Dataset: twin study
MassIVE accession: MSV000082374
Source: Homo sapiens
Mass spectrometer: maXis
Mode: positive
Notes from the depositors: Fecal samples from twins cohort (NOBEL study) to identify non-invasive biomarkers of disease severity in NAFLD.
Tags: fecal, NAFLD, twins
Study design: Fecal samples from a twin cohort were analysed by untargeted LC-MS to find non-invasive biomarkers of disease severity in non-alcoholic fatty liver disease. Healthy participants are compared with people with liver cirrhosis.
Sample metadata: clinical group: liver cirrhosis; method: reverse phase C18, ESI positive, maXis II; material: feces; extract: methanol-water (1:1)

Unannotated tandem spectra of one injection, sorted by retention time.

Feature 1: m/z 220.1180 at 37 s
mass=86.0973, height=26
mass=90.0532, height=96
mass=91.0581, height=25
mass=98.0213, height=44
mass=116.0346, height=26
mass=120.0766, height=33
mass=130.0950, height=23
mass=132.0999, height=64
mass=142.0852, height=56
mass=150.0541, height=24
mass=156.0732, height=24
mass=173.1279, height=84
mass=184.0952, height=77
mass=202.1091, height=100

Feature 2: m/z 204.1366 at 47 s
mass=84.0814, height=24
mass=86.0947, height=33
mass=93.0681, height=7
mass=98.9745, height=8
mass=103.0549, height=15
mass=109.0623, height=9
mass=111.0683, height=10
mass=120.0798, height=100
mass=130.0850, height=41
mass=143.0836, height=7
mass=147.1314, height=10
mass=158.1459, height=7
mass=161.1090, height=8
mass=186.0897, height=9

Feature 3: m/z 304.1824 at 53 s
mass=86.0969, height=25
mass=87.0998, height=5
mass=118.0868, height=5
mass=120.0810, height=5
mass=159.1132, height=100
mass=185.1639, height=35
mass=187.1076, height=50
mass=188.0720, height=5
mass=189.1212, height=9
mass=203.1422, height=12
mass=213.1606, height=18
mass=217.1358, height=6
mass=245.1289, height=20
mass=287.1444, height=5

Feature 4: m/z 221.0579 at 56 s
mass=107.0690, height=11
mass=108.0695, height=10
mass=109.0708, height=13
mass=117.1494, height=9
mass=120.0766, height=9
mass=129.1014, height=15
mass=130.0869, height=12
mass=133.0858, height=9
mass=134.0606, height=10
mass=185.0847, height=9
mass=186.0949, height=12
mass=201.0710, height=11
mass=202.0773, height=10
mass=221.0561, height=100

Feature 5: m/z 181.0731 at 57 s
mass=84.0819, height=17
mass=98.9743, height=12
mass=103.0346, height=3
mass=123.0492, height=9
mass=124.0507, height=88
mass=134.9991, height=10
mass=136.0710, height=6
mass=140.1021, height=5
mass=142.0550, height=5
mass=143.0726, height=6
mass=181.0713, height=100

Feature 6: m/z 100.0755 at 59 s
mass=88.0033, height=6
mass=100.0761, height=100

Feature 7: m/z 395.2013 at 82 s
mass=116.0692, height=21
mass=132.0994, height=16
mass=136.0743, height=19
mass=195.1022, height=14
mass=211.1328, height=12
mass=217.1519, height=12
mass=233.1508, height=53
mass=257.1503, height=17
mass=275.1603, height=100
mass=295.1183, height=21
mass=379.1429, height=13
mass=385.1486, height=18
mass=393.2485, height=22
mass=395.2019, height=20

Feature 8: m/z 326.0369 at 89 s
mass=81.0327, height=36
mass=86.0907, height=24
mass=213.1238, height=26
mass=219.9925, height=19
mass=233.0370, height=68
mass=261.0250, height=18
mass=263.9934, height=21
mass=279.9984, height=33
mass=281.9934, height=18
mass=285.2735, height=23
mass=303.2910, height=38
mass=308.0247, height=44
mass=324.2095, height=29
mass=326.0400, height=100

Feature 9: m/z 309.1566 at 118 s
mass=129.0247, height=8
mass=151.0355, height=5
mass=173.0507, height=5
mass=175.0879, height=5
mass=181.0496, height=6
mass=182.0488, height=6
mass=225.0760, height=26
mass=226.0760, height=5
mass=231.0632, height=6
mass=275.0933, height=20
mass=276.0954, height=4
mass=280.1209, height=42
mass=307.0891, height=3
mass=309.1570, height=100

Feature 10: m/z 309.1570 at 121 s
mass=129.0257, height=16
mass=146.0329, height=9
mass=151.0383, height=11
mass=173.0492, height=16
mass=181.0517, height=28
mass=225.0755, height=62
mass=226.0756, height=10
mass=231.0643, height=20
mass=242.0568, height=10
mass=260.0643, height=8
mass=263.0679, height=13
mass=275.0889, height=41
mass=280.1225, height=100
mass=309.1539, height=53

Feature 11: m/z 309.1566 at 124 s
mass=86.0971, height=11
mass=129.0253, height=35
mass=151.0370, height=15
mass=173.0523, height=12
mass=181.0486, height=42
mass=182.0538, height=15
mass=203.0905, height=16
mass=225.0756, height=50
mass=231.0646, height=27
mass=260.0676, height=18
mass=275.0928, height=56
mass=276.0932, height=10
mass=280.1225, height=100
mass=309.1556, height=70

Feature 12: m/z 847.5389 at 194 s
mass=135.1164, height=6
mass=147.1128, height=6
mass=163.1458, height=6
mass=215.1802, height=8
mass=243.2142, height=6
mass=247.1710, height=6
mass=261.1850, height=6
mass=339.2682, height=13
mass=357.2773, height=100
mass=358.2800, height=26
mass=359.2882, height=9
mass=373.2784, height=7
mass=375.2881, height=6
mass=379.2982, height=5

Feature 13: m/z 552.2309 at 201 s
mass=79.0540, height=13
mass=119.0865, height=26
mass=154.9332, height=13
mass=395.2238, height=44
mass=413.2395, height=65
mass=414.2568, height=18
mass=431.2404, height=21
mass=493.2010, height=23
mass=494.2009, height=13
mass=511.2072, height=51
mass=529.2120, height=100
mass=530.2166, height=25
mass=532.2139, height=13
mass=547.2357, height=21

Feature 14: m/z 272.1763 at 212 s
mass=85.0194, height=23
mass=88.0769, height=23
mass=91.0518, height=38
mass=157.0518, height=27
mass=162.1343, height=29
mass=199.1198, height=25
mass=204.1348, height=23
mass=214.1292, height=28
mass=230.0116, height=29
mass=237.0972, height=28
mass=244.1406, height=32
mass=249.1229, height=38
mass=253.1391, height=100
mass=262.1252, height=55

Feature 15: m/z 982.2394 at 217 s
mass=161.1324, height=2
mass=163.1471, height=2
mass=175.1487, height=2
mass=195.1396, height=2
mass=215.1783, height=2
mass=243.2096, height=2
mass=339.2679, height=3
mass=357.2787, height=100
mass=358.2816, height=24
mass=359.2845, height=3
mass=375.2887, height=15
mass=376.2926, height=4
mass=749.5728, height=3
mass=750.5784, height=2

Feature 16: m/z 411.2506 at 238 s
mass=101.0588, height=3
mass=105.0691, height=4
mass=130.0725, height=5
mass=135.1035, height=4
mass=155.0934, height=6
mass=185.1137, height=6
mass=197.1336, height=4
mass=244.1467, height=4
mass=261.0423, height=3
mass=322.1188, height=3
mass=395.2954, height=5
mass=400.7468, height=3
mass=409.2481, height=5
mass=411.2527, height=100

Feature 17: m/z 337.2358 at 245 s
mass=91.0486, height=7
mass=128.0183, height=6
mass=158.0173, height=5
mass=195.0338, height=9
mass=196.0921, height=9
mass=202.0430, height=7
mass=203.0584, height=5
mass=221.0572, height=5
mass=227.0252, height=10
mass=235.1730, height=7
mass=238.1394, height=5
mass=298.1803, height=5
mass=335.2301, height=9
mass=337.2325, height=100

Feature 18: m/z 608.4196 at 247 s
mass=149.1268, height=7
mass=177.1289, height=8
mass=203.1773, height=7
mass=243.2068, height=10
mass=357.2778, height=100
mass=358.2805, height=29
mass=413.2372, height=24
mass=414.2498, height=11
mass=416.2855, height=7
mass=431.2453, height=51
mass=432.2447, height=28
mass=449.2564, height=95
mass=450.2563, height=39
mass=467.2616, height=13

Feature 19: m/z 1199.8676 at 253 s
mass=357.2778, height=4
mass=413.2656, height=30
mass=414.2680, height=9
mass=415.2810, height=100
mass=416.2838, height=22
mass=417.2882, height=4
mass=433.2913, height=16
mass=434.2962, height=4
mass=608.4211, height=2
mass=805.5591, height=5
mass=806.5614, height=2
mass=807.5726, height=32
mass=808.5795, height=15
mass=809.5798, height=4

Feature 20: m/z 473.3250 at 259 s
mass=85.0294, height=14
mass=126.0402, height=6
mass=159.1093, height=7
mass=163.0767, height=8
mass=191.0694, height=6
mass=205.0904, height=6
mass=205.1176, height=6
mass=245.1470, height=6
mass=253.1947, height=7
mass=265.1180, height=9
mass=288.0511, height=6
mass=409.2717, height=7
mass=471.3053, height=14
mass=473.3226, height=100

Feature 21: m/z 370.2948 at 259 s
mass=83.0854, height=2
mass=85.0301, height=56
mass=85.0721, height=3
mass=86.0288, height=4
mass=97.0675, height=3
mass=105.0725, height=2
mass=132.0873, height=2
mass=144.1177, height=2
mass=175.1396, height=3
mass=188.9237, height=2
mass=311.2274, height=11
mass=355.2338, height=2
mass=355.2660, height=4
mass=370.2971, height=100

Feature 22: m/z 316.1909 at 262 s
mass=86.0940, height=7
mass=119.1033, height=4
mass=135.0420, height=20
mass=149.0572, height=11
mass=169.1550, height=4
mass=194.1544, height=4
mass=201.0955, height=4
mass=213.0902, height=5
mass=231.1024, height=13
mass=257.1895, height=4
mass=264.1682, height=4
mass=279.2380, height=4
mass=297.1805, height=6
mass=316.1931, height=100

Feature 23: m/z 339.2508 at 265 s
mass=97.0650, height=8
mass=107.0820, height=7
mass=125.0557, height=8
mass=135.1236, height=13
mass=169.1134, height=8
mass=180.1389, height=8
mass=209.0721, height=8
mass=223.1758, height=11
mass=281.1128, height=9
mass=320.2593, height=11
mass=322.1453, height=7
mass=337.1025, height=16
mass=337.2372, height=7
mass=339.2485, height=100

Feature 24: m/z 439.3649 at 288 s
mass=98.0456, height=9
mass=115.0762, height=8
mass=117.0840, height=9
mass=130.0955, height=9
mass=149.1353, height=18
mass=157.1015, height=11
mass=170.0804, height=9
mass=193.0418, height=10
mass=203.1400, height=11
mass=245.2276, height=9
mass=280.9772, height=9
mass=397.3464, height=9
mass=437.3336, height=14
mass=439.3635, height=100

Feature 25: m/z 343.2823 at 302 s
mass=79.0571, height=31
mass=81.0687, height=42
mass=83.0862, height=28
mass=109.1055, height=36
mass=133.1108, height=19
mass=153.1533, height=19
mass=166.9999, height=23
mass=235.1643, height=20
mass=261.2172, height=29
mass=263.2300, height=20
mass=279.2274, height=100
mass=324.2869, height=85
mass=325.2788, height=30
mass=328.2962, height=21

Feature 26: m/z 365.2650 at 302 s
mass=86.0974, height=5
mass=119.0888, height=7
mass=147.1160, height=5
mass=167.0347, height=9
mass=210.8996, height=5
mass=221.0738, height=6
mass=267.0470, height=8
mass=289.3066, height=6
mass=308.1229, height=6
mass=316.1688, height=6
mass=331.2709, height=7
mass=343.2104, height=7
mass=345.2713, height=9
mass=365.2636, height=100

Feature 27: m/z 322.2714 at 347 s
mass=139.0743, height=12
mass=141.0495, height=9
mass=157.0983, height=9
mass=181.0780, height=11
mass=202.0991, height=8
mass=207.0949, height=5
mass=257.1876, height=10
mass=267.0436, height=5
mass=275.2003, height=5
mass=275.2181, height=9
mass=297.8962, height=7
mass=322.2751, height=100

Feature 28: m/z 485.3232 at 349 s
mass=107.0468, height=2
mass=126.0603, height=3
mass=141.1009, height=2
mass=147.0788, height=3
mass=149.0947, height=2
mass=177.0826, height=2
mass=209.9916, height=3
mass=217.1274, height=2
mass=397.2696, height=21
mass=398.2730, height=6
mass=423.2858, height=2
mass=431.2532, height=6
mass=483.3314, height=4
mass=485.3257, height=100

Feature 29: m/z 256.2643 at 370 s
mass=85.1040, height=5
mass=98.0613, height=10
mass=101.0579, height=6
mass=102.0907, height=11
mass=137.0987, height=5
mass=139.1107, height=7
mass=194.0146, height=8
mass=237.1897, height=5
mass=256.2664, height=100

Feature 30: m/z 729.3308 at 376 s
mass=169.0097, height=5
mass=171.0270, height=7
mass=214.0468, height=5
mass=215.0145, height=5
mass=438.2914, height=5
mass=463.3134, height=8
mass=465.3088, height=7
mass=515.3290, height=9
mass=516.3285, height=5
mass=519.3276, height=5
mass=537.3063, height=47
mass=538.3116, height=17
mass=727.2831, height=6
mass=729.3327, height=100

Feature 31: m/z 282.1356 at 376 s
mass=207.0912, height=6
mass=208.0990, height=6
mass=215.1075, height=4
mass=222.1164, height=11
mass=223.1152, height=5
mass=229.1238, height=9
mass=231.1296, height=4
mass=241.1244, height=30
mass=242.1318, height=10
mass=243.1219, height=30
mass=252.1255, height=100
mass=253.1290, height=8
mass=264.1265, height=37
mass=282.1374, height=65

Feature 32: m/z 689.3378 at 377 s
mass=95.0866, height=11
mass=171.0246, height=14
mass=249.0640, height=9
mass=267.0139, height=15
mass=285.0233, height=12
mass=341.3078, height=26
mass=437.2933, height=14
mass=438.2875, height=9
mass=455.3005, height=22
mass=498.9916, height=9
mass=515.3227, height=100
mass=516.3223, height=30
mass=687.3149, height=10
mass=689.3380, height=10

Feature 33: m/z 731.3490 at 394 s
mass=95.0871, height=14
mass=213.0458, height=25
mass=267.2668, height=14
mass=341.3065, height=37
mass=379.2773, height=31
mass=383.3220, height=32
mass=437.2827, height=31
mass=438.2911, height=22
mass=497.3159, height=27
mass=498.3192, height=18
mass=557.3331, height=94
mass=558.3406, height=23
mass=729.3300, height=100
mass=731.3405, height=18

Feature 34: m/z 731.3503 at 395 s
mass=171.0286, height=7
mass=231.0484, height=9
mass=267.2658, height=14
mass=285.0263, height=10
mass=341.3043, height=27
mass=379.2817, height=12
mass=383.3196, height=29
mass=421.2952, height=10
mass=437.2900, height=36
mass=497.3102, height=34
mass=557.3328, height=96
mass=558.3375, height=18
mass=729.3345, height=100
mass=731.3512, height=16

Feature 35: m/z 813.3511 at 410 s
mass=150.9988, height=13
mass=181.0743, height=11
mass=233.1601, height=12
mass=267.2580, height=10
mass=399.8529, height=11
mass=437.2881, height=14
mass=459.2728, height=11
mass=460.2769, height=10
mass=477.2827, height=20
mass=519.2901, height=17
mass=580.3118, height=17
mass=809.4492, height=11
mass=811.5845, height=12
mass=813.3517, height=100

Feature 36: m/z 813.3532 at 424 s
mass=150.9996, height=9
mass=171.0215, height=7
mass=285.2805, height=9
mass=341.3006, height=6
mass=389.0577, height=5
mass=434.3199, height=5
mass=437.2892, height=8
mass=470.3283, height=8
mass=477.2907, height=16
mass=529.2462, height=5
mass=579.3145, height=7
mass=580.3217, height=7
mass=597.3196, height=6
mass=813.3531, height=100

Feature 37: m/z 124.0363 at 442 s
mass=124.0390, height=32
mass=124.0866, height=100

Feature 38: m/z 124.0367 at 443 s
mass=83.0602, height=17
mass=97.0531, height=24
mass=124.0380, height=100

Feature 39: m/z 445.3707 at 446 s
mass=115.0549, height=18
mass=164.0878, height=31
mass=165.0900, height=100
mass=166.0941, height=19
mass=167.0691, height=17
mass=191.1009, height=22
mass=203.1403, height=15
mass=205.1230, height=13
mass=221.1107, height=17
mass=399.3312, height=15
mass=427.3554, height=50
mass=428.3663, height=52
mass=429.3700, height=26
mass=445.3769, height=20

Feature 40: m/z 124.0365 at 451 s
mass=83.0626, height=40
mass=124.0395, height=100

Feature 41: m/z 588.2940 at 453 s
mass=151.0759, height=7
mass=211.0885, height=5
mass=229.1368, height=4
mass=273.1192, height=4
mass=273.1601, height=7
mass=288.1476, height=28
mass=289.1508, height=5
mass=299.1389, height=31
mass=300.1434, height=4
mass=301.1555, height=100
mass=302.1593, height=18
mass=416.3669, height=21
mass=586.2786, height=10
mass=588.2955, height=17

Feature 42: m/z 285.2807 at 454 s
mass=83.0516, height=6
mass=103.0777, height=6
mass=117.0901, height=7
mass=131.1041, height=6
mass=135.1124, height=7
mass=159.1370, height=7
mass=167.1396, height=8
mass=191.1806, height=6
mass=195.1641, height=6
mass=197.1136, height=7
mass=201.1916, height=6
mass=205.1985, height=8
mass=243.2478, height=7
mass=285.2771, height=100

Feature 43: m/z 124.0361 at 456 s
mass=83.0595, height=24
mass=124.0360, height=100

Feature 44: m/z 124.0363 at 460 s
mass=123.0934, height=16
mass=124.0383, height=18
mass=124.0860, height=100

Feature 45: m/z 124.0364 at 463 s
mass=83.0608, height=100
mass=124.0342, height=94

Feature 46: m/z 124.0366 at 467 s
mass=123.0793, height=11
mass=123.9637, height=4
mass=124.0376, height=18
mass=124.0879, height=100

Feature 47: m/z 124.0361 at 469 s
mass=123.0659, height=14
mass=123.0911, height=18
mass=124.0405, height=9
mass=124.0858, height=100

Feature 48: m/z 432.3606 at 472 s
mass=135.0803, height=9
mass=150.0637, height=7
mass=151.0754, height=16
mass=152.0840, height=6
mass=163.1145, height=7
mass=164.0816, height=42
mass=165.0881, height=5
mass=177.0864, height=6
mass=189.0906, height=19
mass=191.1063, height=100
mass=192.1089, height=15
mass=203.1064, height=12
mass=414.3506, height=7
mass=432.3567, height=14

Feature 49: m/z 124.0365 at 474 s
mass=101.9475, height=14
mass=124.0378, height=100

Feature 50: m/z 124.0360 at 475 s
mass=83.0601, height=17
mass=124.0389, height=100

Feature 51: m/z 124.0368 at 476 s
mass=123.0908, height=5
mass=123.1178, height=3
mass=124.0351, height=30
mass=124.0870, height=100

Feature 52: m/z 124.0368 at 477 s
mass=116.9705, height=11
mass=124.0380, height=100

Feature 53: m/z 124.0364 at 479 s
mass=83.0611, height=27
mass=124.0341, height=100

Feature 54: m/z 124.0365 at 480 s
mass=107.0621, height=31
mass=124.0361, height=100

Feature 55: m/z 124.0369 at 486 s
mass=83.0676, height=61
mass=124.0384, height=100

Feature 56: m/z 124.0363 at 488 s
mass=83.0615, height=38
mass=124.0356, height=100

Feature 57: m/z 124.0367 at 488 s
mass=95.0852, height=53
mass=122.0237, height=21
mass=124.0359, height=100

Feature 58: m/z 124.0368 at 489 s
mass=83.0639, height=14
mass=84.0557, height=10
mass=124.0390, height=100

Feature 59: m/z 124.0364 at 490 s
mass=112.0404, height=21
mass=124.0357, height=100

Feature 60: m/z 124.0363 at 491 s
mass=83.0611, height=27
mass=84.0457, height=20
mass=124.0388, height=100

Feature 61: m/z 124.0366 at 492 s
mass=123.0711, height=4
mass=123.0928, height=14
mass=124.0394, height=20
mass=124.0872, height=100

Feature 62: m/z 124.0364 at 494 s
mass=83.0580, height=51
mass=95.0614, height=25
mass=124.0371, height=100

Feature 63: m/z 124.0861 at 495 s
mass=116.9704, height=3
mass=124.0855, height=100

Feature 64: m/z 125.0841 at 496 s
mass=80.0493, height=25
mass=125.0814, height=100

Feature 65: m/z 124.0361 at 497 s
mass=83.0618, height=35
mass=124.0364, height=100

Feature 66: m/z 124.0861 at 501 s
mass=83.0609, height=4
mass=124.0864, height=100

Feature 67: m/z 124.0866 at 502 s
mass=123.0800, height=17
mass=123.9649, height=5
mass=124.0152, height=5
mass=124.0389, height=14
mass=124.0868, height=100

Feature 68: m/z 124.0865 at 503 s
mass=123.0916, height=16
mass=124.0356, height=16
mass=124.0860, height=100

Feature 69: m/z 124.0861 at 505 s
mass=107.0593, height=14
mass=124.0853, height=100

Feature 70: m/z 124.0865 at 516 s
mass=107.0625, height=3
mass=124.0864, height=100

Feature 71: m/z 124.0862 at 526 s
mass=123.0215, height=2
mass=123.0907, height=7
mass=124.0395, height=13
mass=124.0858, height=100

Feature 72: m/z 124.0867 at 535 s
mass=84.0440, height=3
mass=124.0851, height=100

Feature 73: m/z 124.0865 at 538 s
mass=123.0917, height=7
mass=124.0387, height=7
mass=124.0854, height=100

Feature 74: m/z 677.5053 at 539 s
mass=97.0628, height=3
mass=128.0269, height=3
mass=291.0529, height=3
mass=341.1204, height=3
mass=343.1695, height=3
mass=348.2494, height=4
mass=435.2808, height=12
mass=544.4664, height=3
mass=575.5034, height=4
mass=590.4778, height=13
mass=591.4761, height=3
mass=592.4860, height=3
mass=659.4934, height=4
mass=677.5103, height=100

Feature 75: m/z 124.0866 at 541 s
mass=97.0392, height=6
mass=124.0887, height=100

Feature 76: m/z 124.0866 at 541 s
mass=123.0614, height=6
mass=123.0934, height=9
mass=123.1167, height=6
mass=124.0410, height=19
mass=124.0875, height=100

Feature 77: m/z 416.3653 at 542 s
mass=123.0789, height=2
mass=135.0807, height=1
mass=137.0571, height=1
mass=150.0685, height=3
mass=151.0749, height=26
mass=152.0786, height=2
mass=165.0906, height=3
mass=176.0845, height=1
mass=177.0900, height=5
mass=191.1078, height=11
mass=192.1092, height=2
mass=205.1216, height=4
mass=219.1397, height=1
mass=416.3659, height=100

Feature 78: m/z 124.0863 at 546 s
mass=123.0692, height=6
mass=123.0917, height=10
mass=124.0342, height=17
mass=124.0856, height=100

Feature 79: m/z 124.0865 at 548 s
mass=83.0592, height=11
mass=124.0864, height=100

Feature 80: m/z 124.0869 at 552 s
mass=123.0813, height=19
mass=124.0860, height=100

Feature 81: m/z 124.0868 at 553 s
mass=123.0826, height=5
mass=124.0357, height=13
mass=124.0877, height=100

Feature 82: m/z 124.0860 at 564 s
mass=83.0597, height=5
mass=124.0859, height=100

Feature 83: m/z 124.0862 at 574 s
mass=83.0608, height=5
mass=113.0429, height=4
mass=124.0847, height=100

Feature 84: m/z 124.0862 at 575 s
mass=83.0588, height=5
mass=124.0863, height=100

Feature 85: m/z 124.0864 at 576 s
mass=83.0599, height=2
mass=124.0861, height=100

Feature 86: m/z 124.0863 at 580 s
mass=83.0585, height=6
mass=124.0855, height=100

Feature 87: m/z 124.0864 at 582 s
mass=83.0612, height=5
mass=124.0861, height=100

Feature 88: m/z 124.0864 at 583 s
mass=123.0839, height=11
mass=123.9597, height=4
mass=124.0391, height=29
mass=124.0868, height=100
mass=124.1186, height=2

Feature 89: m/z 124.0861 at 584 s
mass=123.0583, height=4
mass=123.0886, height=13
mass=124.0384, height=26
mass=124.0574, height=4
mass=124.0851, height=100

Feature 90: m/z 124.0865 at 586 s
mass=123.0786, height=10
mass=123.1023, height=4
mass=124.0206, height=5
mass=124.0871, height=100

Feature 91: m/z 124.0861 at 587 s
mass=83.0615, height=4
mass=124.0862, height=100
